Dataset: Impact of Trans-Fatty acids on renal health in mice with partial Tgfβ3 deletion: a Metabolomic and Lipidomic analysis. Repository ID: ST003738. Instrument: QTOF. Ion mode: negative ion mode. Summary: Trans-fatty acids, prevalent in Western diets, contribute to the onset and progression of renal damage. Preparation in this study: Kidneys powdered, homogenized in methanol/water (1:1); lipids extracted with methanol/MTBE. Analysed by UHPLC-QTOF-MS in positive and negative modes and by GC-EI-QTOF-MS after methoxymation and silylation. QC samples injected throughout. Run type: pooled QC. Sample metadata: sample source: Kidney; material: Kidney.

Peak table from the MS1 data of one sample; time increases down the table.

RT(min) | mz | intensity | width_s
33.39 | 96.939 | 2.3e3 | 37
33.39 | 485.859 | 1.1e3 | 29
33.39 | 141.936 | 9.9e2 | 29
33.39 | 594.838 | 9.6e2 | 23
33.41 | 97.946 | 1.8e3 | 41
33.41 | 257.919 | 1.7e3 | 28
33.41 | 390.905 | 1.3e3 | 37
33.41 | 525.917 | 1.0e3 | 36
33.42 | 349.904 | 2.8e3 | 12
33.42 | 203.941 | 2.5e3 | 35
33.42 | 173.909 | 2.1e3 | 28
33.42 | 139.891 | 1.8e3 | 40
33.42 | 173.963 | 1.4e3 | 61
33.42 | 471.835 | 1.4e3 | 16
33.42 | 143.942 | 1.4e3 | 39
33.42 | 141.890 | 1.4e3 | 31
33.42 | 1061.635 | 1.3e3 | 9
33.42 | 172.909 | 1.2e3 | 35
33.42 | 473.839 | 1.2e3 | 31
33.42 | 528.851 | 9.6e2 | 30
33.44 | 201.941 | 3.6e3 | 40
33.44 | 186.934 | 3.5e3 | 43
33.44 | 176.909 | 3.3e3 | 29
33.44 | 198.941 | 3.3e3 | 40
33.44 | 145.896 | 3.2e3 | 34
33.44 | 170.911 | 2.4e3 | 6
33.44 | 200.940 | 2.4e3 | 29
33.44 | 472.833 | 2.3e3 | 9
33.44 | 144.958 | 2.1e3 | 97
33.44 | 219.952 | 1.9e3 | 26
33.44 | 481.857 | 1.8e3 | 8
33.44 | 512.872 | 1.7e3 | 9
33.44 | 539.896 | 1.7e3 | 45
33.44 | 274.864 | 1.7e3 | 25
33.44 | 526.850 | 1.7e3 | 26
33.44 | 175.910 | 1.6e3 | 20
33.44 | 620.767 | 1.1e3 | 9
33.44 | 1075.616 | 1.1e3 | 21
33.44 | 672.778 | 9.6e2 | 15
33.46 | 161.894 | 3.7e3 | 44
33.46 | 158.893 | 3.6e3 | 91
33.46 | 144.943 | 3.3e3 | 22
33.46 | 142.896 | 3.3e3 | 38
33.46 | 231.931 | 3.2e3 | 27
33.46 | 187.942 | 3.1e3 | 32
33.46 | 206.942 | 2.6e3 | 39
33.46 | 148.901 | 2.4e3 | 45
33.46 | 174.908 | 2.0e3 | 30
33.46 | 380.922 | 1.9e3 | 14
33.46 | 57.962 | 1.8e3 | 26
33.46 | 483.856 | 1.7e3 | 15
33.46 | 334.867 | 1.7e3 | 10
33.46 | 404.846 | 1.4e3 | 8
33.46 | 272.866 | 1.4e3 | 12
33.46 | 178.911 | 1.4e3 | 64
33.46 | 147.893 | 1.3e3 | 35
33.46 | 353.900 | 1.2e3 | 30
33.46 | 658.802 | 1.0e3 | 10
33.47 | 160.976 | 3.1e3 | 6
33.47 | 70.999 | 2.3e3 | 10
33.47 | 602.788 | 2.0e3 | 9
33.47 | 163.978 | 1.9e3 | 23
33.47 | 390.873 | 1.5e3 | 26
33.47 | 604.792 | 1.4e3 | 24
33.47 | 440.886 | 1.4e3 | 18
33.47 | 56.964 | 1.2e3 | 7
33.47 | 738.759 | 1.1e3 | 4
33.47 | 618.764 | 1.1e3 | 6
33.47 | 493.853 | 9.2e2 | 21
33.49 | 131.951 | 3.1e3 | 721
33.49 | 388.874 | 2.9e3 | 8
33.49 | 86.977 | 2.6e3 | 7
33.49 | 232.892 | 2.5e3 | 9
33.49 | 178.950 | 2.3e3 | 10
33.49 | 188.933 | 2.2e3 | 8
33.49 | 308.907 | 2.1e3 | 9
33.49 | 303.913 | 2.1e3 | 8
33.49 | 452.846 | 2.0e3 | 7
33.49 | 586.817 | 1.9e3 | 5
33.49 | 465.823 | 1.9e3 | 6
33.49 | 418.893 | 1.8e3 | 6
33.49 | 534.806 | 1.8e3 | 8
33.49 | 272.960 | 1.7e3 | 11
33.49 | 470.821 | 1.6e3 | 7
33.49 | 536.808 | 1.6e3 | 8
33.49 | 580.803 | 1.4e3 | 5
33.49 | 520.833 | 1.4e3 | 5
33.49 | 449.848 | 1.3e3 | 4
33.49 | 140.995 | 1.3e3 | 31
33.49 | 548.799 | 1.3e3 | 7
33.49 | 670.775 | 1.3e3 | 8
33.49 | 600.783 | 1.3e3 | 6
33.49 | 666.766 | 1.2e3 | 8
33.49 | 650.786 | 1.2e3 | 4
33.49 | 339.873 | 1.1e3 | 10
33.49 | 732.750 | 1.1e3 | 4
33.49 | 716.774 | 1.1e3 | 6
33.49 | 553.873 | 1.0e3 | 18
33.51 | 276.896 | 3.4e3 | 7
33.51 | 122.931 | 2.5e3 | 14
33.51 | 120.938 | 2.2e3 | 12
33.51 | 372.900 | 2.1e3 | 6
33.51 | 118.896 | 2.1e3 | 9
33.51 | 318.892 | 1.9e3 | 7
33.51 | 518.831 | 1.9e3 | 5
33.51 | 596.780 | 1.8e3 | 4
33.51 | 157.931 | 1.7e3 | 36
33.51 | 502.856 | 1.6e3 | 6
33.51 | 511.828 | 1.6e3 | 11
33.51 | 648.786 | 1.3e3 | 7
33.51 | 464.834 | 1.3e3 | 5
33.51 | 454.847 | 1.2e3 | 9
33.51 | 365.885 | 1.2e3 | 29
33.51 | 612.760 | 1.2e3 | 6
33.51 | 440.819 | 1.2e3 | 5
33.51 | 614.760 | 1.2e3 | 6
33.51 | 582.800 | 1.1e3 | 4
33.51 | 467.882 | 1.1e3 | 4
33.51 | 98.939 | 1.1e3 | 31
33.51 | 428.978 | 1.1e3 | 16
33.51 | 302.926 | 1.1e3 | 55
33.51 | 606.792 | 9.5e2 | 27
33.52 | 177.957 | 3.3e3 | 39
33.52 | 310.858 | 3.3e3 | 9
33.52 | 263.866 | 3.2e3 | 33
33.52 | 482.811 | 2.5e3 | 7
33.52 | 421.840 | 2.4e3 | 6
33.52 | 275.903 | 2.3e3 | 11
33.52 | 453.789 | 2.2e3 | 23
33.52 | 337.873 | 2.1e3 | 4
33.52 | 435.817 | 2.0e3 | 9
33.52 | 248.885 | 2.0e3 | 10
33.52 | 378.981 | 1.9e3 | 9
33.52 | 258.984 | 1.9e3 | 8
33.52 | 148.955 | 1.9e3 | 8
33.52 | 480.812 | 1.8e3 | 22
33.52 | 505.802 | 1.8e3 | 4
33.52 | 439.814 | 1.7e3 | 8
33.52 | 68.996 | 1.7e3 | 11
33.52 | 551.797 | 1.7e3 | 4
33.52 | 162.933 | 1.5e3 | 35
33.52 | 598.779 | 1.5e3 | 7
33.52 | 583.750 | 1.5e3 | 16
33.52 | 489.827 | 1.4e3 | 9
33.52 | 478.819 | 1.3e3 | 6
33.52 | 100.969 | 1.2e3 | 28
33.52 | 651.738 | 1.2e3 | 17
33.52 | 573.787 | 1.1e3 | 5
33.52 | 653.737 | 1.1e3 | 6
33.52 | 239.948 | 9.9e2 | 10
33.54 | 138.907 | 3.5e3 | 13
33.54 | 94.917 | 3.3e3 | 19
33.54 | 328.983 | 3.2e3 | 6
33.54 | 114.949 | 2.9e3 | 24
33.54 | 163.926 | 2.7e3 | 42
33.54 | 207.919 | 2.6e3 | 12
33.54 | 137.900 | 2.3e3 | 16
33.54 | 244.981 | 2.1e3 | 6
33.54 | 305.862 | 2.0e3 | 18
33.54 | 303.862 | 1.9e3 | 24
33.54 | 420.843 | 1.9e3 | 17
33.54 | 215.866 | 1.9e3 | 25
33.54 | 92.903 | 1.8e3 | 14
33.54 | 406.862 | 1.8e3 | 14
33.54 | 166.923 | 1.8e3 | 13
33.54 | 209.926 | 1.8e3 | 17
33.54 | 198.892 | 1.8e3 | 8
33.54 | 344.979 | 1.8e3 | 8
33.54 | 312.856 | 1.7e3 | 11
33.54 | 455.798 | 1.7e3 | 41
33.54 | 165.939 | 1.6e3 | 62
33.54 | 347.819 | 1.5e3 | 4
33.54 | 422.971 | 1.5e3 | 4
33.54 | 204.895 | 1.5e3 | 9
33.54 | 940.947 | 1.5e3 | 6
33.54 | 550.798 | 1.4e3 | 5
33.54 | 171.876 | 1.4e3 | 33
33.54 | 296.991 | 1.4e3 | 18
33.54 | 368.052 | 1.3e3 | 9
33.54 | 372.974 | 1.3e3 | 5
33.54 | 872.941 | 1.3e3 | 10
33.54 | 216.872 | 1.3e3 | 38
33.54 | 214.925 | 1.3e3 | 12
33.54 | 822.945 | 1.3e3 | 4
33.54 | 375.844 | 1.3e3 | 8
33.54 | 392.881 | 1.3e3 | 6
33.54 | 225.897 | 1.2e3 | 7
33.54 | 521.776 | 1.2e3 | 25
33.54 | 61.989 | 1.1e3 | 9
33.54 | 326.841 | 1.1e3 | 8
33.54 | 938.933 | 1.1e3 | 12
33.54 | 322.978 | 1.0e3 | 5
33.54 | 472.967 | 1.0e3 | 5
33.54 | 922.939 | 1.0e3 | 6
33.54 | 804.972 | 9.6e2 | 5
33.56 | 199.900 | 3.3e3 | 11
33.56 | 203.889 | 2.8e3 | 8
33.56 | 182.897 | 2.4e3 | 17
33.56 | 213.916 | 2.2e3 | 11
33.56 | 172.991 | 2.1e3 | 6
33.56 | 451.970 | 2.0e3 | 12
33.56 | 95.953 | 1.8e3 | 5
33.56 | 128.900 | 1.7e3 | 7
33.56 | 397.227 | 1.7e3 | 17
33.56 | 178.815 | 1.5e3 | 12
33.56 | 88.934 | 1.4e3 | 21
33.56 | 890.950 | 1.3e3 | 6
33.56 | 310.178 | 1.2e3 | 18
33.56 | 109.904 | 1.2e3 | 7
33.56 | 772.951 | 1.1e3 | 6
33.56 | 904.965 | 1.1e3 | 6
33.56 | 1019.957 | 1.0e3 | 10
33.57 | 202.860 | 3.5e3 | 5
33.57 | 205.840 | 3.4e3 | 5
33.57 | 166.866 | 3.4e3 | 9
33.57 | 187.862 | 3.3e3 | 5
33.57 | 240.856 | 3.2e3 | 5
33.57 | 700.963 | 3.0e3 | 12
33.57 | 367.919 | 3.0e3 | 4
33.57 | 293.900 | 2.7e3 | 4
33.57 | 650.966 | 2.6e3 | 12
33.57 | 312.173 | 2.5e3 | 16
33.57 | 146.869 | 2.5e3 | 5
33.57 | 247.878 | 2.4e3 | 5
33.57 | 182.916 | 2.2e3 | 12
33.57 | 124.890 | 2.1e3 | 6
33.57 | 139.006 | 1.7e3 | 5
33.57 | 200.989 | 1.7e3 | 8
33.57 | 441.940 | 1.7e3 | 5
33.57 | 283.855 | 1.6e3 | 4
33.57 | 243.890 | 1.6e3 | 13
33.57 | 358.023 | 1.5e3 | 5
33.57 | 507.822 | 1.5e3 | 11
33.57 | 236.863 | 1.5e3 | 5
33.59 | 183.923 | 3.4e3 | 11
33.59 | 172.866 | 3.0e3 | 26
33.59 | 123.902 | 2.4e3 | 10
33.59 | 227.912 | 2.3e3 | 11
33.59 | 337.205 | 2.0e3 | 13
33.59 | 888.937 | 1.9e3 | 12
33.59 | 838.940 | 1.9e3 | 18
33.59 | 130.875 | 1.8e3 | 7
33.59 | 211.919 | 1.8e3 | 20
33.59 | 107.907 | 1.7e3 | 8
33.59 | 297.828 | 1.7e3 | 8
33.59 | 226.922 | 1.6e3 | 13
33.59 | 153.901 | 1.4e3 | 6
33.59 | 175.965 | 1.2e3 | 7
33.59 | 89.917 | 1.1e3 | 12
33.59 | 196.913 | 1.1e3 | 13
33.59 | 211.936 | 1.1e3 | 6
33.61 | 426.969 | 2.9e3 | 14
33.61 | 447.974 | 2.6e3 | 13
33.61 | 201.894 | 1.5e3 | 12
33.61 | 377.948 | 1.5e3 | 13
33.61 | 268.983 | 1.1e3 | 19
33.61 | 184.923 | 1.1e3 | 5
33.61 | 720.956 | 9.2e2 | 10
33.62 | 150.962 | 1.6e3 | 21
33.62 | 330.886 | 1.3e3 | 30
33.62 | 371.957 | 1.2e3 | 12
33.64 | 400.974 | 1.3e3 | 15
33.66 | 353.202 | 3.4e3 | 18
33.66 | 202.929 | 2.6e3 | 29
33.66 | 269.131 | 1.5e3 | 18
33.66 | 305.863 | 1.3e3 | 46
33.66 | 238.981 | 9.6e2 | 26
33.67 | 118.943 | 1.9e3 | 47
33.67 | 258.988 | 1.7e3 | 12
33.67 | 349.128 | 1.0e3 | 15
33.67 | 505.802 | 9.7e2 | 18
33.69 | 327.185 | 1.8e3 | 16
33.69 | 344.865 | 1.4e3 | 24
33.69 | 378.081 | 1.2e3 | 18
33.69 | 284.987 | 1.1e3 | 43
33.69 | 177.976 | 1.0e3 | 60
33.69 | 466.827 | 1.0e3 | 17
33.71 | 130.889 | 3.0e3 | 73
33.71 | 207.975 | 1.8e3 | 17
33.71 | 324.894 | 1.2e3 | 17
33.71 | 460.006 | 1.1e3 | 8
33.71 | 451.806 | 1.1e3 | 24
33.71 | 189.932 | 1.1e3 | 13
33.72 | 638.953 | 3.6e3 | 14
33.72 | 257.008 | 1.9e3 | 303
33.72 | 366.906 | 1.8e3 | 49
33.72 | 218.983 | 1.3e3 | 12
33.72 | 541.713 | 1.0e3 | 65
33.74 | 488.963 | 2.5e3 | 15
33.74 | 420.791 | 1.2e3 | 31
33.74 | 142.896 | 1.1e3 | 27
33.74 | 162.951 | 1.1e3 | 48
33.74 | 177.035 | 9.9e2 | 73
33.74 | 212.983 | 9.6e2 | 22
33.74 | 248.881 | 9.2e2 | 36
33.76 | 123.005 | 3.6e3 | 91
33.76 | 588.956 | 2.6e3 | 13
33.76 | 538.959 | 2.4e3 | 16
33.76 | 158.939 | 2.3e3 | 36
33.76 | 191.931 | 1.4e3 | 28
33.76 | 117.935 | 1.3e3 | 61
33.76 | 179.013 | 1.0e3 | 10
33.76 | 268.896 | 1.0e3 | 26
33.77 | 200.998 | 2.6e3 | 166
33.77 | 438.966 | 2.0e3 | 16
33.77 | 350.860 | 1.7e3 | 37
33.77 | 498.787 | 1.5e3 | 41
33.77 | 388.970 | 1.3e3 | 14
33.77 | 208.984 | 1.1e3 | 9
33.77 | 164.998 | 1.0e3 | 46
33.77 | 264.903 | 1.0e3 | 10
33.77 | 74.954 | 9.8e2 | 43
33.77 | 193.997 | 9.7e2 | 35
33.79 | 262.912 | 1.5e3 | 164
33.79 | 209.006 | 1.2e3 | 23
33.81 | 788.943 | 2.6e3 | 28
33.81 | 221.025 | 2.3e3 | 65
33.81 | 61.025 | 1.3e3 | 27
33.81 | 278.853 | 1.3e3 | 44
33.81 | 424.785 | 1.3e3 | 57
33.82 | 353.859 | 1.6e3 | 43
33.82 | 224.908 | 1.4e3 | 40
33.82 | 172.881 | 1.2e3 | 8
33.84 | 163.987 | 1.2e3 | 34
33.84 | 268.950 | 1.2e3 | 16
33.86 | 239.906 | 1.5e3 | 16
33.86 | 469.783 | 1.5e3 | 49
33.86 | 188.934 | 1.4e3 | 20
33.86 | 233.949 | 1.3e3 | 49
33.86 | 75.004 | 1.1e3 | 51
33.86 | 309.922 | 1.1e3 | 32
33.86 | 615.714 | 9.7e2 | 37
33.86 | 207.924 | 9.7e2 | 10
33.87 | 183.008 | 2.8e3 | 149
33.87 | 323.903 | 1.7e3 | 50
33.87 | 132.941 | 1.1e3 | 53
33.89 | 236.952 | 3.2e3 | 52
33.89 | 155.989 | 1.5e3 | 23
33.91 | 221.966 | 2.4e3 | 17
33.91 | 178.956 | 1.1e3 | 33
33.91 | 135.920 | 9.6e2 | 102
33.92 | 134.914 | 1.2e3 | 59
33.94 | 311.963 | 1.5e3 | 113
33.94 | 264.906 | 1.1e3 | 18
33.96 | 253.999 | 1.8e3 | 110
33.97 | 426.892 | 1.4e3 | 138
33.97 | 234.914 | 1.4e3 | 55
33.97 | 206.919 | 1.3e3 | 43
33.97 | 146.884 | 1.1e3 | 58
33.99 | 281.968 | 2.9e3 | 153
33.99 | 208.915 | 1.6e3 | 86
33.99 | 207.976 | 1.5e3 | 72
33.99 | 660.710 | 9.9e2 | 44
33.99 | 126.980 | 9.3e2 | 137
34.06 | 151.890 | 1.4e3 | 36
34.06 | 332.175 | 1.0e3 | 36
34.07 | 336.861 | 1.8e3 | 7
34.07 | 195.026 | 1.3e3 | 79
34.07 | 310.985 | 1.2e3 | 8
34.07 | 268.947 | 1.1e3 | 23
34.09 | 179.911 | 1.4e3 | 76
34.09 | 299.020 | 9.4e2 | 36
34.11 | 297.904 | 1.9e3 | 74
34.11 | 440.829 | 1.0e3 | 54
34.11 | 241.071 | 1.0e3 | 33
34.12 | 255.946 | 1.1e3 | 9
34.12 | 209.006 | 1.1e3 | 6
34.12 | 266.969 | 1.0e3 | 37
34.12 | 188.933 | 9.6e2 | 48
34.12 | 282.970 | 9.1e2 | 18
34.14 | 128.975 | 2.1e3 | 138
34.16 | 228.000 | 2.1e3 | 134
34.16 | 188.949 | 9.9e2 | 24
34.17 | 207.984 | 1.3e3 | 8
34.19 | 242.984 | 1.5e3 | 57
34.19 | 431.977 | 1.1e3 | 35
34.21 | 66.995 | 1.2e3 | 95
34.21 | 242.980 | 1.1e3 | 9
34.24 | 544.967 | 1.7e3 | 28
34.24 | 221.969 | 1.6e3 | 11
34.26 | 267.048 | 9.5e2 | 30
34.27 | 336.864 | 1.8e3 | 52
34.27 | 264.905 | 1.1e3 | 14
34.31 | 327.972 | 1.3e3 | 57
34.32 | 209.007 | 1.4e3 | 166
34.34 | 156.997 | 9.4e2 | 25
34.36 | 241.072 | 1.1e3 | 12
34.36 | 255.944 | 1.0e3 | 20
34.41 | 97.006 | 1.0e3 | 64
34.42 | 594.963 | 2.4e3 | 40
34.42 | 221.969 | 1.5e3 | 20
34.44 | 350.863 | 9.2e2 | 13
34.46 | 152.994 | 1.6e3 | 8
34.49 | 207.991 | 1.7e3 | 52
34.49 | 266.969 | 1.2e3 | 56
34.52 | 255.943 | 9.2e2 | 24
34.54 | 323.906 | 1.1e3 | 11
34.54 | 237.978 | 1.1e3 | 134
34.54 | 207.923 | 9.3e2 | 16
34.56 | 268.947 | 1.0e3 | 7
